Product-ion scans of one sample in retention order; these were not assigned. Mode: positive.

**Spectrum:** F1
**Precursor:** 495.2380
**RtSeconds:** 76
# Mass,I
70.0646,0.04
136.0748,0.11
259.1145,1.00
260.1183,0.08
261.1232,0.38
291.1453,0.05

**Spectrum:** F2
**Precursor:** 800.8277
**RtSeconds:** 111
# Mass,I
280.0963,1.00
281.0980,0.08
283.1039,0.11
345.0751,0.23
363.0867,0.11
410.1547,0.11
410.6553,0.06
540.2117,0.26
540.7141,0.16
541.2118,0.12
605.1917,0.07

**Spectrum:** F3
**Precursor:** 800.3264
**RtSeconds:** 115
# Mass,I
280.0959,1.00
281.0987,0.06
283.1042,0.04
345.0743,0.10
363.0846,0.05
410.1535,0.09
410.6547,0.05
540.2106,0.24
540.7126,0.14
541.2117,0.06

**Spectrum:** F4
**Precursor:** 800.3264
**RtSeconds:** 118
# Mass,I
280.0963,1.00
281.0988,0.08
345.0753,0.07
410.1539,0.11
410.6553,0.04
540.2117,0.23
540.7132,0.16
541.2122,0.06

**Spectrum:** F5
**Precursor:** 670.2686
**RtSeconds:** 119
# Mass,I
280.0960,1.00
281.0983,0.05
410.1528,0.28
410.6564,0.15
411.1562,0.05
540.2121,0.06
540.7155,0.06

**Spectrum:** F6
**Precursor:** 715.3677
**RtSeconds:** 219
# Mass,I
84.9589,0.05
249.0918,0.05
267.1019,0.06
285.1113,0.04
295.0957,0.92
296.0985,0.12
313.1063,1.00
314.1093,0.13
331.1167,0.65
332.1199,0.09
505.2318,0.70
506.2354,0.20
523.2427,0.22
524.2469,0.08

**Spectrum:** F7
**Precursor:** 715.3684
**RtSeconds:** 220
# Mass,I
84.9584,0.05
267.1004,0.06
295.0953,0.80
296.0988,0.11
313.1063,1.00
314.1102,0.15
331.1171,0.59
332.1191,0.08
505.2321,0.60
506.2366,0.15
523.2433,0.24
524.2454,0.06

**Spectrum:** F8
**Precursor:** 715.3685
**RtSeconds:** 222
# Mass,I
84.9593,0.05
249.0900,0.05
267.0997,0.05
295.0953,0.86
296.0985,0.11
313.1063,1.00
314.1096,0.16
331.1170,0.62
332.1195,0.08
505.2328,0.71
506.2347,0.21
523.2434,0.25
524.2464,0.07

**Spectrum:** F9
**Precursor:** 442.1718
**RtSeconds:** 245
# Mass,I
197.1293,0.04
198.0520,1.00
199.0547,0.10
233.1251,0.07
245.1289,0.14
267.1095,0.77
268.1125,0.10

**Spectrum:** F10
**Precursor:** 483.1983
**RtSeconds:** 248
# Mass,I
120.0806,0.07
192.1018,0.04
238.1065,0.08
239.0784,1.00
240.0816,0.11
245.1285,0.10

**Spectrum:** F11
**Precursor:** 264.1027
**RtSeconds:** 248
# Mass,I
91.0528,0.05
120.0797,0.09
151.0456,0.04
219.0915,0.28
220.0952,0.07
247.0856,0.06
262.0957,0.16
264.1060,1.00

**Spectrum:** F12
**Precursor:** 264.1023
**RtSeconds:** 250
# Mass,I
91.0528,0.10
120.0805,0.15
160.0504,0.10
169.0566,0.10
199.0624,0.11
219.0906,1.00
220.0972,0.27
247.0853,0.12
262.0965,0.40

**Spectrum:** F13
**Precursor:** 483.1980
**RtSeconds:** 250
# Mass,I
120.0800,0.06
238.1064,0.07
239.0786,1.00
240.0813,0.13
245.1279,0.11

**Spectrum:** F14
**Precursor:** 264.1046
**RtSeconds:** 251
# Mass,I
91.0533,0.12
120.0795,0.13
138.0558,0.11
160.0503,0.11
169.0559,0.08
199.0606,0.09
219.0908,1.00
220.0944,0.18
245.1283,0.08
247.0866,0.19
262.0969,0.40

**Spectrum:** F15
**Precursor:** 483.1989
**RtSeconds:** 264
# Mass,I
237.1203,0.12
239.0780,1.00
240.0810,0.15
245.1270,0.05

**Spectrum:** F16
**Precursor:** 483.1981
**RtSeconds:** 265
# Mass,I
237.1196,0.21
238.1217,0.04
239.0780,1.00
240.0812,0.15
245.1269,0.05

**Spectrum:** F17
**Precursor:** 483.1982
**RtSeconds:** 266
# Mass,I
237.1199,0.24
238.1214,0.04
239.0783,1.00
240.0810,0.15
245.1277,0.08

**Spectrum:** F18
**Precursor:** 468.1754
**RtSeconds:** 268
# Mass,I
138.0519,0.07
208.0943,0.05
245.1275,0.06
249.1194,0.11
251.1363,0.09
267.1098,0.07
291.0941,0.45
292.0961,0.05
306.1411,0.16
404.1802,0.19
468.1759,1.00

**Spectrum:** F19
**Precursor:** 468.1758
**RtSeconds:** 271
# Mass,I
138.0521,0.04
148.0357,0.06
193.0576,0.05
245.1279,0.06
249.1214,0.09
251.1365,0.11
254.0792,0.06
267.1086,0.06
291.0948,0.43
292.0980,0.07
306.1425,0.20
404.1786,0.16
468.1777,1.00

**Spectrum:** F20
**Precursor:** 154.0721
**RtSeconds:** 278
# Mass,I
70.0643,0.40
98.0461,0.04
112.0254,0.04
125.0707,0.06
154.0728,1.00

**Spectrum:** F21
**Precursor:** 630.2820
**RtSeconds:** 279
# Mass,I
245.1283,0.05
264.1009,1.00
265.1035,0.06
386.1621,0.25
386.6642,0.12

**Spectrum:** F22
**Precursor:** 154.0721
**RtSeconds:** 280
# Mass,I
70.0642,0.33
80.0490,0.04
112.0263,0.05
125.0696,0.06
154.0727,1.00

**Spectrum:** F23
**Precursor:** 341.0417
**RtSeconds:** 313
# Mass,I
81.0434,0.04
98.0959,0.04
123.0660,0.28
164.0158,0.05
197.1269,0.06
215.0919,0.12
216.0986,0.14
231.0860,0.15
259.0836,0.04
297.0149,0.08
323.0133,0.28
324.0167,0.08
325.0113,0.51
326.0161,0.10
339.0450,0.56
341.0416,1.00

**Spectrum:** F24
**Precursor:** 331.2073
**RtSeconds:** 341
# Mass,I
86.0961,0.06
130.0648,0.05
331.2079,1.00

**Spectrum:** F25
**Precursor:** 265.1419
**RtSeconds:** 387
# Mass,I
107.0489,0.16
110.9750,0.21
127.1108,0.37
142.0477,0.20
144.0428,0.23
182.0844,1.00
200.0947,0.87
218.1069,0.44
236.1171,0.30
240.1274,0.32
258.1372,0.25

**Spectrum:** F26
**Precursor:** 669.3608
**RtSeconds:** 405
# Mass,I
70.0642,0.18
112.0751,0.13
127.0854,0.08
140.0697,0.33
155.0812,0.23
183.1482,0.11
211.1432,0.04
229.1535,0.65
230.1579,0.08
286.1747,0.21
287.1373,0.04
287.1800,0.04
298.1654,0.06
376.2227,0.04
383.2281,1.00
384.2309,0.20
473.2749,0.12
669.3632,0.14

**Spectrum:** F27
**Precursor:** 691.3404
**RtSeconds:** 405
# Mass,I
292.1266,0.04
405.2126,0.06
578.2568,0.23
579.2615,0.11
691.3417,1.00

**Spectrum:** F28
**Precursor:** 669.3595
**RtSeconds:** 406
# Mass,I
70.0646,0.25
112.0749,0.15
127.0855,0.07
140.0693,0.37
155.0800,0.27
183.1484,0.14
211.1427,0.06
213.0758,0.06
229.1536,0.61
230.1571,0.10
286.1758,0.22
287.1384,0.05
298.1667,0.10
326.2070,0.07
383.2280,1.00
384.2317,0.19
473.2756,0.13
669.3651,0.21

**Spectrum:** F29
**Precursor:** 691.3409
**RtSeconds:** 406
# Mass,I
405.2123,0.05
578.2581,0.25
579.2611,0.07
691.3408,1.00

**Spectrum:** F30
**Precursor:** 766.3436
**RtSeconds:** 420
# Mass,I
70.0647,0.16
233.1277,0.82
234.1312,0.12
261.1225,0.47
262.1242,0.07
279.1339,0.06
376.1864,0.35
469.2413,0.08
551.2451,0.13
632.3025,0.05
747.3735,0.14
766.3427,1.00

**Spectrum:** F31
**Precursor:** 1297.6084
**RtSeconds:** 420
# Mass,I
769.3514,1.00
770.3550,0.42
771.3570,0.11
1297.6127,0.13

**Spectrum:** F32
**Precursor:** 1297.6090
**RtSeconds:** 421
# Mass,I
769.3514,1.00
770.3541,0.39
771.3581,0.08
1297.6095,0.12

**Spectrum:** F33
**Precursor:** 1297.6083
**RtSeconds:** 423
# Mass,I
769.3525,1.00
770.3555,0.43
771.3593,0.08
1297.6108,0.12

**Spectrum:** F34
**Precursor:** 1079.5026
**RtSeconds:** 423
# Mass,I
533.2372,0.13
551.2477,1.00
552.2515,0.28
553.2540,0.05
1079.5054,0.35

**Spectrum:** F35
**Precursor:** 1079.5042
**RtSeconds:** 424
# Mass,I
251.1354,0.04
533.2375,0.12
551.2474,1.00
552.2510,0.28
553.2534,0.05
1079.5061,0.33

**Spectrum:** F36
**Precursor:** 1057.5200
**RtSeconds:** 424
# Mass,I
227.1174,0.10
229.1543,0.27
255.1123,1.00
256.1160,0.15
283.1075,0.72
284.1109,0.12
380.1603,0.18
381.1618,0.05
511.2550,0.62
512.2575,0.18
529.2647,0.05

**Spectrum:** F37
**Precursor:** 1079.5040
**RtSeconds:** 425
# Mass,I
251.1364,0.04
533.2367,0.12
534.2411,0.04
551.2473,1.00
552.2509,0.30
553.2522,0.05
1079.5066,0.31

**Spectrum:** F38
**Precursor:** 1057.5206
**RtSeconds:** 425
# Mass,I
227.1171,0.12
229.1540,0.28
255.1122,1.00
256.1154,0.14
283.1073,0.76
284.1104,0.12
380.1607,0.17
511.2556,0.54
512.2582,0.15
529.2652,0.05

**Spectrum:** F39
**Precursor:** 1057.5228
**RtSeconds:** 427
# Mass,I
227.1176,0.10
229.1539,0.26
255.1121,1.00
256.1155,0.16
283.1069,0.73
284.1103,0.12
380.1597,0.17
381.1624,0.05
511.2543,0.61
512.2570,0.16
529.2653,0.06

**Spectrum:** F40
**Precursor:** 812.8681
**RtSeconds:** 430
# Mass,I
227.1169,0.13
229.1541,0.24
255.1120,1.00
256.1152,0.12
283.1073,0.68
284.1094,0.13
380.1594,0.21
511.2556,0.48
512.2585,0.13
551.2484,0.20
552.2520,0.05
567.2133,0.32
568.2183,0.10
812.8664,0.09

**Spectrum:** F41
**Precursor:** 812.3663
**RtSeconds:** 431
# Mass,I
227.1178,0.19
228.1190,0.04
229.1541,0.30
230.1575,0.04
255.1119,1.00
256.1155,0.18
283.1074,0.73
284.1108,0.14
380.1598,0.23
381.1628,0.07
493.2439,0.05
511.2544,0.58
512.2579,0.19
551.2482,0.12
567.2110,0.40
568.2158,0.13
812.3679,0.10

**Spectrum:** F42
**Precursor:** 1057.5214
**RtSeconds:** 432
# Mass,I
227.1173,0.10
229.1540,0.27
255.1121,1.00
256.1153,0.15
283.1071,0.73
284.1105,0.12
380.1602,0.20
381.1628,0.05
511.2545,0.67
512.2583,0.19
529.2654,0.06

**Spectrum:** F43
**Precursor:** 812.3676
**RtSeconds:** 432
# Mass,I
227.1176,0.21
229.1541,0.34
230.1566,0.05
255.1122,1.00
256.1161,0.15
283.1072,0.80
284.1110,0.13
380.1601,0.22
381.1633,0.06
511.2552,0.60
512.2579,0.19
551.2467,0.12
552.2494,0.04
567.2126,0.39
568.2177,0.11
585.2260,0.06
812.3679,0.12

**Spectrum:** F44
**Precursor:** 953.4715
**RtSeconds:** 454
# Mass,I
229.1536,0.01
383.2294,0.03
405.2095,0.02
840.3867,0.04
841.3926,0.02
950.4666,0.01
951.4703,0.01
953.4727,1.00

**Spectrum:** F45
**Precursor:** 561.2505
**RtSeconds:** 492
# Mass,I
70.0646,0.06
136.0753,0.05
561.2518,1.00

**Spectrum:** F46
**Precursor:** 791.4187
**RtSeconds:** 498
# Mass,I
70.0645,0.13
183.1482,0.26
211.1428,0.08
229.1540,0.86
230.1576,0.11
240.0516,0.07
258.0614,0.09
325.1402,1.00
326.1426,0.16
353.1365,0.43
354.1383,0.07
439.2924,0.07
563.2755,0.06
791.4194,0.80

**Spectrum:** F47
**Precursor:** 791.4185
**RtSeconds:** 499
# Mass,I
70.0643,0.14
120.0796,0.04
183.1483,0.28
184.1518,0.04
211.1433,0.09
229.1535,0.95
230.1568,0.09
240.0499,0.09
258.0619,0.09
325.1394,1.00
326.1428,0.15
353.1350,0.40
354.1382,0.11
439.2902,0.05
563.2724,0.05
791.4188,0.88

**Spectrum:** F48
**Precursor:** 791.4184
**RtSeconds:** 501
# Mass,I
70.0642,0.14
183.1484,0.30
211.1427,0.10
229.1537,0.88
230.1574,0.10
240.0504,0.05
258.0614,0.10
325.1400,1.00
326.1435,0.14
353.1347,0.37
354.1385,0.09
439.2900,0.04
563.2729,0.06
791.4173,0.77

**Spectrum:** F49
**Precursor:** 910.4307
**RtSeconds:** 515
# Mass,I
285.1243,0.03
383.2274,0.03
579.2773,0.03
797.3491,0.06
910.4319,1.00

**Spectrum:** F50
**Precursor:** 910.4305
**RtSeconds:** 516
# Mass,I
579.2772,0.03
797.3481,0.07
910.4304,1.00

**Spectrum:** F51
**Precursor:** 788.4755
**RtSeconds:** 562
# Mass,I
278.1509,1.00
279.1545,0.15
296.1618,0.06
533.3130,0.16
534.3176,0.06

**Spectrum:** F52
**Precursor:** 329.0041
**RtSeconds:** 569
# Mass,I
98.9835,1.00
174.9915,0.18
176.9891,0.07
251.0013,0.05
252.9968,0.05

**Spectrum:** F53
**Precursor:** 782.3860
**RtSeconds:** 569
# Mass,I
70.0648,0.04
229.1550,0.05
255.1129,0.18
275.1178,0.05
283.1072,1.00
284.1098,0.15
303.1130,0.17
344.1757,0.10
372.1713,0.08
400.1658,0.05
665.3303,0.13
666.3312,0.05
782.3884,0.15

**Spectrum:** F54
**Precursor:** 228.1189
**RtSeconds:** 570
# Mass,I
140.0374,0.16
156.0678,0.38
158.0484,0.17
164.0254,0.25
191.0367,0.32
192.0442,0.31
192.0883,0.12
193.0327,0.15
208.1080,0.24
217.1129,1.00
226.1179,0.15

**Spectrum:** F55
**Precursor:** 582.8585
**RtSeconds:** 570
# Mass,I
376.2576,0.08
395.2328,1.00
395.7343,0.54
396.2352,0.13
404.2379,0.58
404.7400,0.38
405.2433,0.10
582.8585,0.81

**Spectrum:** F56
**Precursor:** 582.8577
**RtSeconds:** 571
# Mass,I
376.2610,0.07
395.2322,1.00
395.7335,0.49
396.2350,0.13
404.2383,0.60
404.7401,0.30
405.2405,0.06
582.8572,0.79

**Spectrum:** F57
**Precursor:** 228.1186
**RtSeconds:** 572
# Mass,I
140.0372,0.20
156.0681,0.20
158.0475,0.16
164.0249,0.11
182.0491,0.08
191.0351,0.10
192.0439,0.16
192.0888,0.08
208.1075,0.32
209.0989,0.08
217.1128,1.00
226.1183,0.09

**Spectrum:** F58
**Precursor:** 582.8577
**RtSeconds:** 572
# Mass,I
376.2586,0.04
395.2325,1.00
395.7342,0.51
396.2358,0.15
404.2383,0.61
404.7397,0.30
405.2415,0.08
582.8578,0.67

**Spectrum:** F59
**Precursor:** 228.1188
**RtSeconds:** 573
# Mass,I
140.0376,0.28
156.0685,0.21
158.0484,0.18
163.0169,0.12
176.0582,0.09
183.0839,0.13
191.0367,0.21
208.1089,0.32
217.1132,1.00

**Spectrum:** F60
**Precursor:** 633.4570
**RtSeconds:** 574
# Mass,I
256.1687,0.94
257.1719,0.22
376.2589,1.00
377.2625,0.22

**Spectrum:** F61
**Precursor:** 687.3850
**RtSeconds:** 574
# Mass,I
266.1283,0.49
267.1318,0.09
312.1339,1.00
313.1371,0.18
376.2597,0.08

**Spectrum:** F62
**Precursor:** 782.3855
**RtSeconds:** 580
# Mass,I
70.0645,0.08
229.1539,0.11
255.1120,0.16
275.1173,0.14
283.1071,1.00
284.1102,0.15
303.1124,0.40
304.1151,0.07
344.1754,0.23
345.1785,0.06
372.1703,0.15
373.1746,0.04
383.2284,0.08
400.1656,0.07
665.3287,0.15
666.3304,0.05
782.3856,0.26

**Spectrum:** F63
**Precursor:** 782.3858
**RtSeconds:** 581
# Mass,I
70.0644,0.07
229.1539,0.13
255.1122,0.17
275.1175,0.14
283.1073,1.00
284.1105,0.17
303.1123,0.40
304.1154,0.08
344.1754,0.26
345.1784,0.05
372.1704,0.17
373.1737,0.04
383.2291,0.09
400.1650,0.08
665.3303,0.15
666.3340,0.05
782.3875,0.25

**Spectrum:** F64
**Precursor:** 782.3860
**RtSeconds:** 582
# Mass,I
70.0644,0.06
229.1541,0.11
255.1126,0.17
275.1174,0.12
283.1072,1.00
284.1105,0.16
303.1122,0.38
304.1157,0.07
344.1755,0.24
345.1785,0.05
372.1705,0.18
383.2286,0.09
400.1649,0.06
665.3293,0.13
666.3326,0.05
782.3871,0.23

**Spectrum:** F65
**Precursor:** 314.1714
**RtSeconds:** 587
# Mass,I
188.0671,0.06
243.0911,0.03
271.0860,0.10
299.0812,0.03
314.1713,1.00

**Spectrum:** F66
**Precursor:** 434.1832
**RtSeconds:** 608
# Mass,I
119.0848,1.00
135.0795,0.33
144.0250,0.10
166.0382,0.17
185.0126,0.12
300.1115,0.36
367.1478,0.25
367.6500,0.16
415.2105,0.12
434.1851,0.16

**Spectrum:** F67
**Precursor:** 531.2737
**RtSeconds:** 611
# Mass,I
91.0544,0.05
119.0847,1.00
120.0877,0.11
133.0639,0.12
531.2719,0.07

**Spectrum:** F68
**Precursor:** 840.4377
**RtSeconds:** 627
# Mass,I
183.1483,0.12
211.1435,0.09
229.1535,1.00
230.1579,0.10
374.1612,0.49
375.1648,0.13
402.1559,0.51
403.1588,0.13
439.2915,0.26
440.2956,0.07
499.2084,0.11
500.2156,0.04
612.2930,0.12
838.3296,0.21
840.4382,0.59

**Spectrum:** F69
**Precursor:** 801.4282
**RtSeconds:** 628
# Mass,I
70.0643,0.17
183.1481,0.17
211.1445,0.06
229.1541,1.00
230.1579,0.13
268.0710,0.06
335.1497,0.48
336.1547,0.10
363.1441,0.25
364.1465,0.06
439.2914,0.17
440.2934,0.06
573.2816,0.17
574.2838,0.06
801.4305,0.18

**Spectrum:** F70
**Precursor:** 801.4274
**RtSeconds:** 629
# Mass,I
70.0645,0.15
183.1483,0.13
211.1432,0.08
229.1545,1.00
230.1569,0.12
268.0716,0.06
335.1500,0.51
336.1546,0.08
363.1445,0.24
364.1512,0.06
439.2904,0.17
440.2947,0.05
460.2000,0.05
573.2794,0.16
574.2858,0.06
801.4289,0.17

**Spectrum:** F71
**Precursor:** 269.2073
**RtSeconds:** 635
# Mass,I
159.0665,0.08
226.2523,1.00
269.2079,0.28

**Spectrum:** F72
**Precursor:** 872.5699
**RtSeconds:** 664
# Mass,I
306.1825,1.00
307.1865,0.17
324.1943,0.06
589.3754,0.21
590.3789,0.08

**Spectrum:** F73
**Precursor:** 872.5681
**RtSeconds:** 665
# Mass,I
306.1823,1.00
307.1856,0.18
324.1929,0.06
589.3759,0.20
590.3782,0.07

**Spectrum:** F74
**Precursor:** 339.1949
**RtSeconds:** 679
# Mass,I
71.0845,0.34
81.0693,0.51
85.1006,0.36
95.0845,0.72
109.9907,0.30
120.0795,1.00
155.1419,0.88
166.0857,0.63
210.1143,0.62
228.1265,0.52
246.1375,0.64
262.1275,0.32
273.1228,0.44
314.1783,0.55
339.1953,0.48

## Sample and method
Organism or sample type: Burkholderia
Mass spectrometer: impact
Preparation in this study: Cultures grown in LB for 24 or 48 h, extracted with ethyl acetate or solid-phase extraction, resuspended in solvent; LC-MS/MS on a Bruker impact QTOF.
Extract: ethyl acetate
Medium: LB
Time: 48 h
Project: Burkholderia trimethoprim LB
